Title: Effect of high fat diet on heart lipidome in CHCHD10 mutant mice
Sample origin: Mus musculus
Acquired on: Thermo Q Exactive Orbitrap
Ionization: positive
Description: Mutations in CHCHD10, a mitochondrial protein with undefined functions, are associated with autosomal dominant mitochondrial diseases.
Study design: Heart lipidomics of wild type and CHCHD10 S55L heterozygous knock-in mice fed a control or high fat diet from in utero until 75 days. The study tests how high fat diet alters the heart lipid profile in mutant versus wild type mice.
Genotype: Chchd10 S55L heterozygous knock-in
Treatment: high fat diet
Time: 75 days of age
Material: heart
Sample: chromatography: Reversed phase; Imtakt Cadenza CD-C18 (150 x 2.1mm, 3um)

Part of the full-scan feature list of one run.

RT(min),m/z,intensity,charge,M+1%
7.09,508.277,8.9e5,1,26
7.09,440.314,3.6e5,1,30
7.09,502.269,2.7e5,1,29
7.11,420.332,5.6e5,-,-
7.11,466.389,3.0e5,1,32
7.13,352.321,4.0e5,-,-
7.17,606.457,5.7e5,1,38
7.17,562.326,5.2e5,1,31
7.19,546.353,2.3e6,1,31
7.21,466.330,3.4e5,1,28
7.23,511.318,1.1e6,1,30
7.23,489.336,6.4e5,1,27
7.23,359.272,4.8e5,1,26
7.23,527.291,3.3e5,1,32
7.25,270.315,6.2e5,1,20
7.25,563.265,3.3e5,1,37
7.27,550.387,1.2e6,1,32
7.27,393.297,2.9e5,-,-
7.32,472.400,5.7e6,1,30
7.32,916.657,5.4e5,1,52
7.32,562.432,3.2e5,1,37
7.34,587.349,3.6e5,1,38
7.34,377.266,2.9e5,1,24
7.34,565.367,2.8e5,-,-
7.36,438.378,4.5e5,1,24
7.36,326.378,3.9e5,1,25
7.40,498.415,4.6e6,1,29
7.42,786.599,8.9e5,-,-
7.42,666.310,7.7e5,-,-
7.42,385.288,4.2e5,-,-
7.42,371.101,4.1e5,-,-
7.44,872.629,1.7e6,1,60
7.44,554.176,9.2e5,1,25
7.44,802.588,6.6e5,1,29
7.45,1127.679,6.3e5,-,-
7.45,515.353,5.9e5,-,-
7.45,842.530,5.2e5,-,-
7.47,1085.689,5.9e6,1,66
7.47,1070.217,5.5e6,1,23
7.47,1078.202,1.1e6,-,-
7.47,615.344,1.0e6,-,-
7.47,1137.704,8.5e5,-,-
7.49,1058.720,2.1e6,2,76
7.49,1154.693,1.3e6,-,-
7.49,561.816,1.0e6,-,-
7.49,824.002,8.4e5,-,-
7.49,850.522,7.5e5,2,122
7.49,261.930,3.2e5,-,-
7.51,482.324,4.2e6,1,31
7.51,506.359,4.1e6,1,49
7.51,808.033,3.8e6,2,97
7.51,1074.191,1.9e6,2,153
7.51,813.011,1.6e6,1,47
7.51,1066.708,1.5e6,2,130
7.51,805.026,1.4e6,2,85
7.51,1005.685,1.2e6,-,-
7.51,758.561,1.2e6,-,-
7.51,622.408,9.8e5,-,-
7.51,552.329,9.6e5,2,68
7.51,550.827,8.9e5,2,108
7.51,847.514,8.4e5,-,-
7.51,1129.688,8.1e5,-,-
7.53,828.603,3.3e6,1,57
7.53,543.342,2.1e6,2,59
7.53,1100.646,1.3e6,1,71
7.53,608.324,1.2e6,-,-
7.53,374.362,1.1e6,-,-
7.53,341.304,1.1e6,-,-
7.53,1027.668,8.4e5,-,-
7.53,524.052,7.2e5,-,-
7.53,1109.194,6.6e5,2,90
7.53,614.363,6.3e5,-,-
7.53,487.278,3.5e5,-,-
7.53,1111.704,3.5e5,-,-
7.55,1073.750,1.5e6,-,-
7.55,1112.204,9.8e5,2,162
7.55,809.538,8.7e5,-,-
7.55,687.279,6.2e5,-,-
7.57,614.340,1.9e6,-,-
7.57,679.476,9.5e5,-,-
7.57,1155.696,8.8e5,-,-
7.57,691.275,4.4e5,-,-
7.59,572.368,8.2e5,-,-
7.59,626.296,3.7e5,-,-
7.59,438.297,2.9e5,-,-
7.61,631.330,1.8e6,1,33
7.61,582.421,4.3e5,-,-
7.61,682.328,3.1e5,-,-
7.61,623.349,3.1e5,-,-
7.61,630.308,2.8e5,-,-
7.63,666.310,7.8e5,-,-
7.63,649.364,5.7e5,1,39
7.63,482.405,3.2e5,-,-
7.65,714.535,1.3e6,1,44
7.65,809.577,3.6e5,2,88
7.67,300.289,9.1e5,1,21
7.67,452.313,5.2e5,-,-
7.71,563.349,1.0e6,1,35
7.73,541.366,9.9e5,1,36
7.73,442.389,9.9e5,1,32
7.73,411.303,5.2e5,1,28
7.73,579.323,3.8e5,1,46
7.73,540.446,3.4e5,1,50
7.75,694.464,8.3e5,1,47
7.75,468.404,5.6e5,1,27
7.75,1049.651,5.6e5,1,65
7.75,611.266,3.6e5,1,21
7.75,532.337,3.5e5,-,-
7.75,716.447,2.7e5,-,-
7.77,510.355,1.0e6,1,30
7.77,940.195,3.5e5,1,38
7.79,1027.669,3.2e6,1,58
7.79,529.398,5.6e5,1,28
7.79,650.438,3.8e5,1,61
7.79,982.613,3.0e5,2,117
7.80,1005.686,4.5e6,1,51
7.80,670.510,1.3e6,1,40
7.80,354.336,9.5e5,1,28
7.80,310.310,5.4e5,1,26
7.80,1019.557,5.0e5,1,95
7.80,501.298,3.4e5,2,83
7.80,497.343,3.2e5,-,-
7.80,741.955,2.9e5,2,124
7.82,464.313,5.5e6,1,29
7.82,341.305,4.7e6,1,27
7.82,1001.590,1.6e6,1,57
7.82,986.123,8.5e5,1,35
7.82,1023.573,7.4e5,1,64
7.82,566.276,6.2e5,1,32
7.82,583.444,6.2e5,1,39
7.82,336.326,6.0e5,1,22
7.82,996.611,5.9e5,2,91
7.82,1016.550,5.1e5,1,86
7.82,993.604,3.5e5,2,130
7.82,1043.642,3.5e5,1,51
7.82,1012.580,3.5e5,2,73
7.82,1015.587,3.4e5,-,-
7.82,421.271,3.4e5,-,-
7.82,1008.104,3.3e5,-,-
7.82,569.428,2.7e5,-,-
7.82,1039.541,2.7e5,-,-
7.84,566.381,1.4e6,1,31
7.84,1004.596,4.7e5,2,85
7.84,376.318,4.0e5,-,-
7.84,838.598,3.6e5,1,41
7.84,786.601,3.4e5,1,55
7.86,1007.604,2.6e6,1,58
7.86,579.270,3.1e5,1,36
7.86,998.697,2.7e5,1,56
7.88,508.339,1.1e6,1,31
7.88,1029.587,7.2e5,1,52
7.88,588.258,4.4e5,1,23
7.88,594.275,3.7e5,-,-
7.90,526.287,3.1e6,1,25
7.90,326.305,1.3e6,1,25
7.90,542.261,5.1e5,1,30
7.90,839.100,3.6e5,1,21
7.92,611.266,3.5e5,1,32
7.92,496.421,3.4e5,1,35
7.94,626.483,1.4e6,1,36
7.94,772.578,2.9e5,1,48
7.96,373.211,5.0e5,1,31
7.96,664.454,3.4e5,1,44
7.98,538.387,9.5e5,1,31
8.02,954.672,3.5e5,1,54
8.06,786.601,4.0e5,1,57
8.06,654.333,3.8e5,1,39
8.08,508.377,2.1e6,1,29
8.08,625.365,5.1e5,1,36
8.08,728.553,4.9e5,1,37
8.10,651.381,2.8e6,1,36
8.10,582.458,1.1e6,1,31
8.10,673.362,7.6e5,1,38
8.14,910.647,5.4e5,1,48
8.21,393.298,2.8e5,-,-
8.25,537.334,1.0e6,1,29
8.25,684.526,6.4e5,1,37
8.25,515.352,5.1e5,1,28
8.25,385.288,3.5e5,1,27
8.31,282.279,8.0e5,1,20
8.31,866.620,5.4e5,1,55
8.33,510.392,1.9e6,1,27
8.33,431.384,1.5e6,1,27
8.35,678.470,1.8e6,1,40
8.35,408.308,1.4e6,1,24
8.35,560.369,8.9e5,1,31
8.35,424.282,6.1e5,1,32
8.35,579.323,3.4e5,1,33
8.35,444.331,3.4e5,1,24
8.37,563.349,2.0e6,1,31
8.37,541.367,1.4e6,1,36
8.37,411.304,8.7e5,1,24
8.37,677.396,5.3e5,1,36
8.37,430.364,3.8e5,1,30
8.37,523.357,2.8e5,-,-
8.39,930.426,3.1e6,1,59
8.39,907.349,2.7e6,1,59
8.39,986.488,1.8e6,1,66
8.39,972.473,1.1e6,1,70
8.39,923.323,9.7e5,1,57
